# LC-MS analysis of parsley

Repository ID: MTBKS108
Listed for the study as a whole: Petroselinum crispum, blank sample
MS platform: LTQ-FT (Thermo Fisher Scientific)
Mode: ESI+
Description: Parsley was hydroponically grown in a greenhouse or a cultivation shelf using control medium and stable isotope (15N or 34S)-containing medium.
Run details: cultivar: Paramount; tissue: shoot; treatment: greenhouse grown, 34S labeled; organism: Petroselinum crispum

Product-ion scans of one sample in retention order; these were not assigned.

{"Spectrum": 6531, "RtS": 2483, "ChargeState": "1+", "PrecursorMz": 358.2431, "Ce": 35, "MZ": [341.1482], "intensity": [100.0]}

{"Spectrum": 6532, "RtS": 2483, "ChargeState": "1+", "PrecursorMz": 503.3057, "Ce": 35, "MZ": [174.9763,177.0273,218.9188,221.0422,223.0977,227.1402,239.0982,255.2087,264.9634,267.1791,283.1628,309.1213,311.1201,317.3713,321.2830,327.2488,353.1222,371.2401,374.4198,378.4611,391.2118,396.6554,397.4543,415.0845,416.1837,459.1615,475.3980,485.1111], "intensity": [9.3,100.0,2.4,37.6,5.9,7.9,6.6,76.6,33.4,5.1,11.7,31.1,4.0,4.6,3.0,17.2,23.1,18.2,2.5,4.3,2.4,16.7,3.2,58.8,5.3,78.5,3.2,16.1]}

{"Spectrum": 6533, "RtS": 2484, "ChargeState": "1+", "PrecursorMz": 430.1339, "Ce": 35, "MZ": [218.9357,238.9096,251.2780,254.9303,259.3041,274.1613,281.2241,302.1834,311.1416,323.8553,325.2029,331.2789,353.2756,360.2798,364.7863,367.1900,371.4387,378.3303,385.3550,387.3113,394.9612,396.1934,403.2215,412.2300,413.2708,414.0855,415.4009,416.1999], "intensity": [18.8,9.4,33.1,10.6,9.2,8.2,8.2,10.0,7.0,14.6,22.9,15.4,13.4,9.9,35.8,14.5,28.4,18.1,20.7,49.7,23.6,89.4,31.6,63.5,100.0,12.0,34.2,20.2]}

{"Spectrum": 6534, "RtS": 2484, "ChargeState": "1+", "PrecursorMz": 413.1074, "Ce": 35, "MZ": [145.0810,167.9800,213.1784,234.2214,235.2161,252.2724,271.1779,279.1122,280.1189,281.7838,288.8835,300.2866,301.2581,309.9890,322.2674,326.3407,339.2783,354.0623,356.3004,363.9108,368.3985,370.0496,371.2368,372.1216,386.3810,387.2323,395.6544,396.3197], "intensity": [3.7,11.5,7.5,5.6,6.0,15.2,4.8,12.6,25.5,5.6,11.2,7.0,12.0,21.2,10.5,6.2,9.0,6.3,15.6,8.7,9.8,4.4,7.5,14.5,17.1,19.2,33.8,100.0]}

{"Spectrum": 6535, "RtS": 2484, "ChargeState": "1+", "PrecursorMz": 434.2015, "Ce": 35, "MZ": [150.0909,155.8690,172.0659,218.1111,227.0992,229.8542,245.8918,260.2537,271.1402,272.2012,273.0919,286.2753,287.1631,295.1193,313.1187,318.2800,344.1191,349.2911,351.1697,357.0955,370.3407,372.0294,377.2044,378.0890,391.1646,393.3393,416.1909,417.3493], "intensity": [5.2,5.2,4.7,13.9,11.4,7.0,10.5,9.5,6.4,5.2,7.0,7.0,9.7,39.3,14.6,8.3,9.2,13.9,9.0,23.3,5.2,12.6,40.1,10.3,100.0,6.6,40.4,7.7]}

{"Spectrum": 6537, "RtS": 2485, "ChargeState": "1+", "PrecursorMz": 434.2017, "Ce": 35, "MZ": [186.9436,188.9592,219.1899,227.1968,258.0648,259.0322,265.1674,273.0175,281.1919,285.1702,293.0418,295.1400,315.2942,318.2690,328.1906,331.3035,364.4467,378.3491,388.4011,389.0665,390.1899,391.2417,399.1882,401.8432,403.2161,406.3656,416.3712,417.2426], "intensity": [8.3,6.0,18.2,6.0,4.6,15.2,5.0,8.7,11.4,21.6,3.6,16.9,21.6,9.3,4.1,12.0,13.0,4.6,13.0,11.2,16.6,100.0,31.8,11.5,6.4,11.5,82.5,9.2]}

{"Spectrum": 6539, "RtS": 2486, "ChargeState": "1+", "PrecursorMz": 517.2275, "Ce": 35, "MZ": [223.1098,335.2943,355.1851,365.1739,385.1639,481.0389,487.0959,499.1658,500.3427], "intensity": [4.1,1.4,5.5,2.2,100.0,3.1,2.6,12.6,1.9]}

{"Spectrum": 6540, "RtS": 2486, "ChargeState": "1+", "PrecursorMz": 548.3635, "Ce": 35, "MZ": [177.1080,221.1173,265.0590,283.2331,309.0930,353.0161,397.0867,415.2325,459.2090,485.2208,503.1713,529.9645], "intensity": [4.7,3.8,3.8,1.0,5.1,2.5,1.2,3.3,4.8,2.1,100.0,2.1]}

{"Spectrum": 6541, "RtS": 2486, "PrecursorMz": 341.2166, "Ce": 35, "MZ": [103.0663,133.0793,137.0485,146.9890,175.0628,176.9828,190.9315,207.0376,208.1615,209.1183,216.9925,221.0387,231.1028,232.1148,234.9212,237.1638,249.0841,253.1752,265.0370,271.0353,278.9641,283.2960,291.2954,297.1833,306.1214,309.1114,311.1214,323.2230], "intensity": [49.7,53.5,3.9,96.7,4.2,40.1,15.0,44.3,100.0,2.2,2.8,15.3,2.1,2.2,12.1,3.3,1.5,36.2,7.0,3.1,1.7,2.1,3.0,21.9,5.8,6.9,2.9,17.5]}

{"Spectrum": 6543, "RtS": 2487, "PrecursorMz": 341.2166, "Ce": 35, "MZ": [102.9531,133.0618,137.0893,146.9804,175.0356,177.0664,178.9348,191.0657,207.0113,208.1398,209.1036,221.1366,230.8132,231.7949,235.0402,250.2575,253.1558,265.1215,278.9277,287.0250,288.0391,291.2663,297.2035,305.0317,305.9926,308.7286,313.2358,323.2146], "intensity": [48.6,51.2,1.9,98.1,2.7,41.1,1.2,10.5,52.2,100.0,2.5,14.9,2.7,1.3,6.5,1.5,27.3,6.7,3.0,1.4,1.6,1.5,23.1,11.1,9.5,2.4,1.2,10.0]}

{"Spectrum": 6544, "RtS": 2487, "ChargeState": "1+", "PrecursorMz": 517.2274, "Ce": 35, "MZ": [204.9373,223.0432,355.1207,365.0406,385.1630,385.9041,459.3505,487.1939,499.2696], "intensity": [1.7,8.3,6.3,1.7,100.0,1.0,1.7,1.1,7.8]}

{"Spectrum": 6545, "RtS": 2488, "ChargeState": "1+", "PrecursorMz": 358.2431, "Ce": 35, "MZ": [147.0080,323.3398,342.1654,342.8018], "intensity": [1.1,1.4,100.0,1.3]}

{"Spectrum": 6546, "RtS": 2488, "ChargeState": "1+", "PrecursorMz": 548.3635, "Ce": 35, "MZ": [176.9736,221.0757,265.0359,283.1390,309.1061,353.1207,371.2380,397.2191,415.2972,459.1916,485.1376,503.2128,530.0876], "intensity": [4.7,3.7,4.2,1.0,4.5,3.3,1.7,3.1,3.4,4.0,1.6,100.0,1.6]}

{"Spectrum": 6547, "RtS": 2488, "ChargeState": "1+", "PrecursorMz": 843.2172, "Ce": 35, "MZ": [258.1064,286.0982,301.1033,463.1214,505.0741,531.0890,549.1138,595.1883,625.1306,637.1501,667.2150,675.1713,681.0842,693.1818,711.0428,756.5494,757.1826,798.8488,825.2827], "intensity": [4.3,12.5,100.0,41.5,3.3,1.1,33.2,5.0,8.5,1.4,4.1,1.2,50.3,1.7,56.7,1.6,6.0,2.0,1.8]}

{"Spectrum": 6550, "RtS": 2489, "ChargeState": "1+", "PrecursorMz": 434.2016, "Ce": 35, "MZ": [164.2005,187.0210,202.0051,227.0601,267.2519,271.0032,286.2012,294.8636,295.9945,302.9539,313.1190,349.1429,357.2256,375.1497,391.2453,392.1089,417.1122,418.0205], "intensity": [1.0,1.1,1.1,2.9,1.1,8.7,3.9,2.0,2.2,1.1,1.1,12.3,1.5,1.2,100.0,3.6,9.3,1.1]}

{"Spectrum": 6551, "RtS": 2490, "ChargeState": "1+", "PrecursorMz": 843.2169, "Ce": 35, "MZ": [258.0132,286.0858,301.0810,433.2939,463.0679,505.1777,531.1122,549.1041,595.0949,625.1423,667.0834,681.1696,693.1550,711.0712,756.9797,799.1089,824.9545], "intensity": [6.5,11.6,100.0,1.1,49.0,3.7,1.3,33.7,3.6,7.8,4.0,50.1,1.3,58.7,11.3,2.1,1.9]}

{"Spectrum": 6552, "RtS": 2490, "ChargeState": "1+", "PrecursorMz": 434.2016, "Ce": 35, "MZ": [187.9418,191.1239,193.0989,223.0403,228.1894,229.0511,241.0811,256.7628,284.0831,286.3368,287.0875,295.3203,297.2272,315.1503,323.0475,350.2468,365.0539,375.2016,375.8064,391.1070,392.2278,393.2767,407.7995,408.4021,418.2390,419.2735,421.2788,425.4998], "intensity": [12.7,8.0,8.0,6.3,16.7,6.5,9.9,13.9,12.3,25.1,18.8,8.0,11.7,19.2,6.1,13.8,13.4,6.8,6.5,16.3,100.0,15.1,13.0,6.4,25.8,81.2,18.9,13.4]}

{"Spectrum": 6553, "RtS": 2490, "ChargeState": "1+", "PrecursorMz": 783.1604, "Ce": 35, "MZ": [287.1517,301.0735,302.0553,329.0590,353.1345,383.2485,395.1071,413.0972,436.9771,449.2645,455.1746,517.0643,535.1095,541.2750,577.2031,599.2642,621.2320,655.4142,697.4020,717.1492,736.2650,738.2460,745.5879,746.5420,747.5324,764.2276,765.3580], "intensity": [66.0,2.8,1.8,7.3,1.3,1.1,2.3,2.1,1.5,1.9,2.4,13.9,100.0,1.6,3.7,2.2,3.3,1.1,1.9,1.8,1.4,3.5,2.2,3.8,1.4,7.3,8.7]}

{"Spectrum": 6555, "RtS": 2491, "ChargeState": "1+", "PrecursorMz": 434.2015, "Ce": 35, "MZ": [132.8996,168.8279,187.0187,189.1500,202.1889,220.0264,227.1245,240.2939,254.8498,255.9589,258.8041,271.1695,273.0898,286.0129,295.1630,296.0842,315.2972,349.1964,362.2203,373.1959,375.9431,391.1622,417.0802,417.9062], "intensity": [1.0,1.3,4.3,1.3,1.4,1.4,1.5,1.2,3.3,4.5,1.6,4.9,2.7,9.4,2.6,2.6,1.1,12.9,1.5,2.3,1.2,100.0,4.7,2.1]}

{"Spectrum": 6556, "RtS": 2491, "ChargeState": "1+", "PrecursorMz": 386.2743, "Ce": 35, "MZ": [132.8562,147.0377,177.0198,191.1143,220.9589,223.0916,224.1691,235.0047,253.0100,297.1275,341.1899], "intensity": [3.7,5.3,2.3,1.1,1.5,3.9,7.7,1.7,1.6,1.3,100.0]}

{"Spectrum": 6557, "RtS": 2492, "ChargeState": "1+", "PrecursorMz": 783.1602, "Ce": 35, "MZ": [251.1928,287.0583,301.2484,302.0302,329.2434,353.1317,395.1801,413.2105,449.1727,517.1990,535.1265,559.1491,577.1956,607.4018,616.9433,620.7441,624.9208,651.1500,663.6340,697.1194,714.3975,717.2659,723.4343,739.2834,747.1893,760.0099,764.3093,765.3423], "intensity": [1.8,79.6,6.2,2.0,5.1,2.1,2.6,2.3,2.5,15.7,100.0,2.5,5.6,1.9,1.7,4.5,2.4,3.1,2.0,2.2,2.4,2.9,1.8,2.1,4.6,2.4,8.2,17.4]}

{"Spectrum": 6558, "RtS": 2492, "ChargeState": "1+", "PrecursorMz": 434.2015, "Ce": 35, "MZ": [189.0962,203.1245,210.9993,220.1005,228.0845,231.0252,241.1307,248.9000,255.8309,257.1822,259.1324,259.9173,272.2008,284.0396,286.0627,287.0935,295.0319,295.9210,297.0374,315.0352,350.3379,370.1439,375.0357,391.0245,392.1003,400.2206,418.2704,419.3880], "intensity": [23.5,18.8,18.3,10.2,32.3,20.0,33.9,66.5,19.6,21.5,28.3,17.6,10.9,31.4,31.3,71.4,14.8,49.4,46.2,27.3,11.7,63.4,32.4,20.6,99.7,20.6,100.0,99.4]}

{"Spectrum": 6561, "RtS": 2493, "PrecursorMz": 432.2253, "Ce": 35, "MZ": [129.1330,150.9277,237.9641,241.1664,252.0698,263.1205,269.1785,334.3463,343.0560,344.2042,372.2455,384.3148,388.3793,396.7481,413.4658,414.3574,415.1843], "intensity": [8.3,10.3,12.2,11.2,40.2,17.9,6.4,17.0,12.2,36.7,48.3,20.1,58.3,37.4,13.1,100.0,30.5]}

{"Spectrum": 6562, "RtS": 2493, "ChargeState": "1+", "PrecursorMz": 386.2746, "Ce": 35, "MZ": [133.0705,146.9757,177.0074,223.1235,224.2416,234.9178,253.1430,297.1113,341.1442], "intensity": [3.1,5.3,2.9,4.6,9.6,1.1,2.2,1.6,100.0]}

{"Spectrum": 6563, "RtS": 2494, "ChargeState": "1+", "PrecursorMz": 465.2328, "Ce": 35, "MZ": [138.9490,171.0752,237.1474,257.2970,280.3152,285.2260,298.1666,303.1680,323.7767,329.7825,347.2050,360.9291,363.2843,369.1261,373.2015,393.2451,394.1732,403.3768,407.3745,408.3539,421.2437,429.0312,429.6710,435.1656,437.2075,440.4701,447.1651,448.4175], "intensity": [3.1,4.5,5.9,3.1,5.8,9.7,3.4,42.2,5.2,3.2,3.3,3.6,7.6,2.9,3.5,64.4,7.5,4.6,100.0,8.0,12.0,16.6,3.6,29.4,8.3,6.8,96.6,13.5]}

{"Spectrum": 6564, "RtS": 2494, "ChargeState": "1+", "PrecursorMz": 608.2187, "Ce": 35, "MZ": [223.1352,273.1602,305.0709,360.3502,365.2431,383.2404,396.8599,401.0229,419.1255,428.9667,436.9399,445.2573,446.2922,496.0157,520.6068,542.3301,554.7106,562.4030,564.1795,570.8969,572.1260,573.1279,577.9005,580.2311,589.3423,590.2613,591.2379,592.4987], "intensity": [3.0,5.5,3.2,4.2,4.1,3.3,2.5,15.7,100.0,8.5,28.5,44.6,30.5,3.3,5.0,2.7,4.6,4.3,3.2,3.7,8.0,6.9,2.7,2.6,15.8,36.5,6.2,3.8]}

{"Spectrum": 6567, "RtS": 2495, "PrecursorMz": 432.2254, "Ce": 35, "MZ": [124.9258,158.0153,179.9942,265.2618,270.2284,309.1771,316.2147,326.1828,341.4016,343.0435,360.8178,371.2821,372.2667,373.1424,379.0584,386.9600,388.3150,391.1882,396.3705,397.0487,400.1278,402.4084,414.1708,415.2336,418.1006,422.7189], "intensity": [11.2,11.0,7.4,12.2,11.2,15.7,11.2,13.7,9.3,18.9,13.0,11.8,13.1,24.3,100.0,11.2,10.2,10.3,36.3,41.3,21.7,67.7,58.1,14.3,13.1,34.2]}

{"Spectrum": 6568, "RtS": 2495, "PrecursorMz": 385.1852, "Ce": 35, "MZ": [137.1821,147.0810,163.0826,205.2626,223.1837,325.2535,355.1817,367.2759], "intensity": [1.1,1.5,3.2,9.2,100.0,2.0,1.3,2.3]}

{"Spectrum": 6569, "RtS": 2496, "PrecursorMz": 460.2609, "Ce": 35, "MZ": [145.0442,203.0308,247.0402,249.0155,290.8020,337.0331,351.1301,378.9273,396.3766,397.0445,425.1012,442.4740,443.1938], "intensity": [1.0,5.7,1.3,2.3,1.1,2.8,1.4,100.0,2.9,10.4,13.0,5.8,53.0]}

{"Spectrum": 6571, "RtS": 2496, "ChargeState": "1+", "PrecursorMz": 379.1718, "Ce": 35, "MZ": [127.0797,132.9423,145.0647,147.0089,175.0484,189.1113,191.0751,203.0451,205.0185,223.2740,245.2067,247.1679,249.0590,255.9891,257.1566,258.9662,291.0863,292.7500,317.0030,321.1120,330.1245,332.3044,333.1984,335.0753,347.1264,350.9470,360.2633,361.2508], "intensity": [4.3,4.9,20.3,50.6,18.7,14.6,23.8,100.0,18.1,13.0,4.4,12.8,47.6,5.7,4.1,6.9,17.6,5.4,14.4,4.1,4.9,8.6,13.6,16.9,5.9,59.6,21.6,89.9]}

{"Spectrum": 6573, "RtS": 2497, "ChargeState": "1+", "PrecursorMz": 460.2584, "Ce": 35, "MZ": [203.0920,248.9017,334.9838,337.0386,351.0681,378.9977,384.3754,396.2716,396.9580,425.0722,443.0990], "intensity": [3.7,1.5,1.0,2.7,1.4,100.0,1.2,1.9,11.1,8.9,42.7]}

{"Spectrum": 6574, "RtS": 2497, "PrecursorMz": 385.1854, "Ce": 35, "MZ": [121.0353,165.0113,179.1765,205.1923,223.0720,367.1710], "intensity": [1.2,1.6,1.3,4.3,100.0,1.6]}

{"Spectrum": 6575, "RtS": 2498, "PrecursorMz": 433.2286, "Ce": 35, "MZ": [170.1348,170.8442,229.1491,247.0837,255.1920,257.2362,261.8024,269.2968,271.2603,274.8517,300.8064,310.2833,317.2816,341.0182,347.2399,368.3499,387.4453,397.9399,400.9019,405.4941,415.2266], "intensity": [16.3,9.8,65.9,23.3,28.6,10.4,20.0,33.7,68.5,15.8,11.1,13.9,24.9,21.9,13.8,12.0,21.1,20.5,18.5,25.8,100.0]}

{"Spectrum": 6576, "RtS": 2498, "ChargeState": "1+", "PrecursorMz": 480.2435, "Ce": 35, "MZ": [151.8956,166.9664,233.2133,294.9887,296.0773,301.0992,302.2017,310.8142,312.3277,313.2943,318.2493,319.3629,332.1527,333.0828,349.3315,361.2436,395.2233,403.7096,423.2916,427.3559,435.2747,437.3127,445.1913,450.9733,453.3306,463.0670,464.1768,472.5750], "intensity": [5.2,2.2,2.5,3.6,3.0,9.7,18.5,3.5,3.6,3.7,2.5,5.4,2.2,3.8,4.4,4.2,2.0,2.2,10.9,3.1,5.3,2.4,13.4,2.9,2.4,100.0,7.0,2.7]}

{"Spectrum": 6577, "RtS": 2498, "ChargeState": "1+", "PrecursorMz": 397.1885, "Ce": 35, "MZ": [137.1602,138.0072,141.0178,147.0424,148.9490,160.1828,189.0019,208.8378,212.2692,214.1904,218.9309,248.0789,255.2623,256.9736,273.2437,291.1042,307.1621,310.1892,349.2285,353.0532,356.3449,365.2977,366.9709,368.3863,369.3008,370.3148,379.1899,383.2842], "intensity": [17.0,14.4,18.1,49.3,20.7,23.4,64.6,71.7,38.5,27.3,27.0,24.7,15.5,16.8,69.9,18.1,19.4,30.8,15.5,26.8,18.2,16.8,16.7,24.4,100.0,43.9,90.5,75.8]}

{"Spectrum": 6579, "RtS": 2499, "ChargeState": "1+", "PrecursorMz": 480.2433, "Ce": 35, "MZ": [137.1093,151.0131,169.1053,222.9615,232.8785,254.9496,259.1269,272.3190,294.8684,301.0480,305.0437,313.2066,317.7622,329.8608,330.9562,344.7778,347.3818,348.3724,359.1044,375.3727,399.1985,419.4639,423.4759,436.1376,444.4898,445.1756,462.2149,463.0338], "intensity": [4.3,42.3,37.4,6.6,6.7,7.8,13.5,6.6,39.1,100.0,13.0,4.3,17.4,7.2,15.8,5.8,10.9,14.1,11.5,6.0,11.9,8.5,6.2,4.7,14.4,7.3,57.3,11.0]}

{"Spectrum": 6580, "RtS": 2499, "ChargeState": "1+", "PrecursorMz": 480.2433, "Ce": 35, "MZ": [151.0314,190.0534,215.2216,250.1305,273.2391,294.9154,301.3210,302.1769,304.9932,319.1750,337.6501,351.1990,385.4228,393.3868,405.2092,409.4015,417.0184,420.4565,423.3784,437.3003,445.2330,449.4448,452.9883,461.3701,462.6880,463.2907,464.1300,471.7784], "intensity": [1.6,2.1,3.1,1.5,2.4,2.4,8.1,8.8,2.1,8.4,1.8,1.8,2.0,2.1,2.0,2.5,1.6,3.2,7.3,2.3,8.6,3.2,2.1,2.3,9.9,100.0,2.9,6.0]}

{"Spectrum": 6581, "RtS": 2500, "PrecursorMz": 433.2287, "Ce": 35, "MZ": [156.0855,162.2105,175.1880,187.0442,229.2282,251.0853,252.7855,255.0826,257.1551,259.2072,260.1737,271.2491,295.3434,309.1767,329.3260,358.1920,368.2532,380.1762,387.3668,388.7955,397.2215,401.1973,403.4816,405.2372,414.7480,415.4414,418.7359], "intensity": [16.7,16.6,11.4,15.3,36.1,15.0,12.7,26.8,52.8,27.8,16.7,100.0,15.6,17.6,39.1,37.6,16.7,28.0,11.4,24.0,56.2,48.2,14.1,18.0,65.9,67.7,12.8]}

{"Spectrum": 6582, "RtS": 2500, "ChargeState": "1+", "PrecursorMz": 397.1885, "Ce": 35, "MZ": [144.9241,147.0214,148.0471,167.2185,179.9296,185.2140,186.2089,192.9856,230.2460,236.2635,243.0644,245.2905,249.1342,253.0742,256.1712,257.1100,265.1495,273.2570,293.2351,308.9003,322.3045,351.3243,354.1793,361.3819,366.8645,369.2155,379.1723,382.3071], "intensity": [7.9,21.8,14.2,18.7,24.0,17.8,10.0,18.5,31.0,15.9,7.1,19.3,8.4,19.7,9.3,10.8,7.9,11.5,28.3,11.5,13.4,17.1,30.6,10.8,13.4,25.6,100.0,10.2]}

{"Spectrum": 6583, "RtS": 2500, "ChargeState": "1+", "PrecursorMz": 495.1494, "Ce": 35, "MZ": [165.1029,175.0563,229.1316,247.0355,277.0743,283.0723,289.0574,319.1464,328.1208,332.1956,333.1294,342.8113,344.9319,407.1799,410.3284,413.8752,431.1248,432.8306,433.4856,437.2434,441.0955,450.1439,451.0818,459.1006,476.3852,477.1447,478.3441,486.3577], "intensity": [7.7,6.1,15.3,68.3,3.0,2.3,3.3,5.5,2.5,5.1,7.5,2.8,2.7,2.5,2.2,6.4,2.8,3.1,6.0,16.0,4.2,2.6,6.8,14.2,12.4,100.0,2.2,2.8]}

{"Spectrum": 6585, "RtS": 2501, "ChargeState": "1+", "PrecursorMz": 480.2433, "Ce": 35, "MZ": [151.0272,168.9604,240.8825,259.1792,264.9932,272.9639,282.8546,295.1685,301.1275,305.2408,316.2200,317.2939,318.2267,321.2391,347.1405,348.1232,351.1200,373.0555,386.8177,391.1885,392.2524,405.2400,418.2982,434.1421,444.3750,446.8314,462.1284,463.2024], "intensity": [34.6,30.4,9.6,12.6,14.4,10.3,10.9,30.6,81.2,25.7,6.8,18.4,13.9,6.8,26.1,20.2,21.0,7.7,7.2,11.0,7.3,15.2,6.9,8.4,15.5,7.4,100.0,20.7]}

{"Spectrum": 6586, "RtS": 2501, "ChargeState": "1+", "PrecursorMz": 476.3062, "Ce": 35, "MZ": [385.2161,422.9352,459.1306], "intensity": [10.6,1.6,100.0]}

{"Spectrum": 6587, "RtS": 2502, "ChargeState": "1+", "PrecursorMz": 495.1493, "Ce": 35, "MZ": [165.0405,176.9948,193.1501,201.1714,229.0488,247.1194,251.0824,319.3828,325.0816,331.3052,333.3223,357.2402,378.8721,413.9431,419.2815,429.0807,432.9657,436.4466,437.3313,441.0018,451.3264,453.3793,459.0776,476.2307,477.0974,478.0014,485.2786,486.3322], "intensity": [4.7,1.5,1.5,2.7,8.7,36.7,1.9,1.6,1.5,1.5,4.6,3.5,1.6,1.4,1.9,2.9,2.7,2.1,14.1,2.0,3.7,1.7,11.8,7.0,100.0,4.4,3.4,3.7]}

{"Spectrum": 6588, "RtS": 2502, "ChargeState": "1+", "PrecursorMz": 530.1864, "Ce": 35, "MZ": [175.1127,201.0697,229.1988,230.8163,231.9550,247.1406,248.8186,261.0864,294.1948,347.1788,368.1411,388.9194,398.3004,407.0665,411.9587,424.9047,433.0946,440.7296,449.0219,459.2927,476.7585,493.1907,493.8058,494.6895,512.2101,513.2659,514.8889,521.7197], "intensity": [5.3,1.9,36.9,4.4,2.8,100.0,2.3,2.1,1.9,3.4,2.2,5.7,2.9,3.9,2.9,5.4,9.6,4.1,2.7,5.0,38.3,1.9,2.0,65.0,25.8,45.6,2.0,3.4]}

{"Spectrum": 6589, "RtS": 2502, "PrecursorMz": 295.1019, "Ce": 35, "MZ": [96.9508,114.8979,124.9467,132.9615,144.9605,163.2104,167.0898,174.9168,185.0050,201.0159,205.1158,214.0769,219.2245,223.1452,228.2272,235.0185,241.0702,249.2867,250.9665,252.0221,253.1701,258.8917,263.2638,264.0725,267.2287,277.1775,278.0914,280.3364], "intensity": [29.5,33.6,6.0,22.6,15.8,10.7,5.1,9.7,8.3,6.2,18.4,11.7,6.5,6.0,5.5,7.7,12.4,19.3,6.7,5.1,9.2,45.6,17.2,6.0,45.9,100.0,5.3,13.9]}

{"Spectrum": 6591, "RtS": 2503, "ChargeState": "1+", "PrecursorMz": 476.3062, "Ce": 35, "MZ": [385.2393,441.0516,459.1070], "intensity": [9.9,1.1,100.0]}

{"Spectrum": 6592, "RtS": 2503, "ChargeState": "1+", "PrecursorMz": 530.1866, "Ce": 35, "MZ": [175.0320,187.1157,229.1049,247.1103,304.2340,328.1667,354.4025,355.1354,389.1988,407.1887,415.9415,424.9225,432.9780,439.2943,458.7794,473.7333,474.9172,476.3753,477.0027,484.2635,486.3384,494.1470,494.8803,510.4230,511.3919,512.3623,513.3547,516.3240], "intensity": [8.4,1.8,26.2,100.0,1.6,1.9,4.1,1.3,1.7,1.6,1.4,1.6,3.4,1.8,6.3,2.9,1.3,3.0,31.8,2.4,2.2,9.0,30.9,1.3,2.7,11.8,32.1,1.6]}

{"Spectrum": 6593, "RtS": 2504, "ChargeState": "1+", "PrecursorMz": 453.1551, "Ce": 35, "MZ": [290.4312,435.1690], "intensity": [1.0,100.0]}

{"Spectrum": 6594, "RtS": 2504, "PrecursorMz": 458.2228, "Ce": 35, "MZ": [144.9590,163.0666,181.0924,201.0702,208.8292,210.0339,265.0088,269.1831,279.1772,302.9289,308.1204,319.0384,320.2775,320.8784,325.1620,337.3001,338.7560,364.1887,376.9931,383.1770,384.2249,394.9035,396.2719,404.7207,414.0482,422.4824,440.3937,448.8807], "intensity": [8.2,8.4,3.6,1.8,1.4,5.1,5.2,1.9,16.7,4.7,2.2,2.3,19.9,57.9,31.6,6.4,100.0,1.8,1.8,2.8,1.4,2.9,2.3,2.5,7.0,3.2,28.7,5.2]}

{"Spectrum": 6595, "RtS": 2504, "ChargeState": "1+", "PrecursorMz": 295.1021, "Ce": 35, "MZ": [96.9432,121.0503,132.9543,135.0412,145.0092,163.0920,166.1172,173.1206,175.1789,186.9574,207.0392,216.0886,229.0227,231.0751,235.1728,236.9748,239.1851,240.2107,245.0568,248.1103,249.1223,251.1009,259.1147,263.1053,267.1655,277.1047,277.9554,280.1260], "intensity": [11.0,8.6,19.3,5.6,42.1,50.0,18.3,5.6,6.1,5.6,17.3,11.2,7.7,11.9,10.0,12.0,6.7,8.7,6.8,13.2,32.1,8.9,82.0,32.5,40.6,100.0,6.8,27.2]}

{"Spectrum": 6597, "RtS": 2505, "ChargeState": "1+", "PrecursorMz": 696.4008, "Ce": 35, "MZ": [221.0807,264.9025,278.8442,309.1490,322.9239,353.2910,397.1208,411.1215,429.3137,473.2339,517.1663], "intensity": [1.2,2.6,1.3,2.2,1.5,1.8,1.1,1.5,2.5,2.3,100.0]}
